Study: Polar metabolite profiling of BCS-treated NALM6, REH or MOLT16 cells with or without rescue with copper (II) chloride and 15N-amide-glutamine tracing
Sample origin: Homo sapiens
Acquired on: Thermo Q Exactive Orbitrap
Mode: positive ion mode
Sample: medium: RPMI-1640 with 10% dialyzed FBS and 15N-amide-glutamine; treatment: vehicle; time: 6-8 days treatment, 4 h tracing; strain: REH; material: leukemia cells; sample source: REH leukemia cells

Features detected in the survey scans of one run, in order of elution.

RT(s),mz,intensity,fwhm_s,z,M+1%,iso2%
672,311.107,1.2e5,60,-,-,-
672,497.125,8.9e4,23,-,-,-
672,393.113,8.6e4,18,-,-,-
674,334.076,6.9e5,49,-,-,-
674,442.062,5.1e5,35,-,-,-
674,303.046,3.3e5,18,-,-,-
674,317.060,3.2e5,18,-,-,-
674,176.038,3.0e5,13,-,-,-
674,350.062,2.0e5,15,-,-,-
674,261.060,1.4e5,22,-,-,-
674,407.128,1.3e5,25,-,-,-
674,480.098,1.2e5,38,-,-,-
674,318.044,1.2e5,13,-,-,-
674,137.065,1.1e5,38,-,-,-
674,567.968,7.6e4,12,-,-,-
675,277.066,3.7e5,28,-,-,-
675,382.077,2.3e5,22,-,-,-
675,441.065,1.4e5,35,-,-,-
675,438.123,1.1e5,28,-,-,-
675,311.053,8.9e4,21,-,-,-
675,201.051,8.7e4,18,-,-,-
675,260.196,8.5e4,12,-,-,-
677,251.087,4.0e5,21,-,-,-
678,335.071,6.5e5,15,1,13,-
678,206.114,3.9e5,30,-,-,-
678,261.036,1.6e5,13,-,-,-
678,234.041,1.5e5,49,-,-,-
678,245.040,9.9e4,7,-,-,-
678,436.107,9.4e4,58,-,-,-
678,416.081,8.0e4,15,-,-,-
680,387.063,4.8e5,44,-,-,-
680,134.045,4.0e5,13,-,-,-
680,178.048,3.8e5,12,-,-,-
680,164.056,2.6e5,15,-,-,-
680,362.082,1.6e5,28,-,-,-
680,319.112,1.4e5,16,-,-,-
680,128.071,8.3e4,16,-,-,-
681,359.069,4.5e5,16,-,-,-
681,243.026,2.8e5,13,-,-,-
681,155.082,2.3e5,31,-,-,-
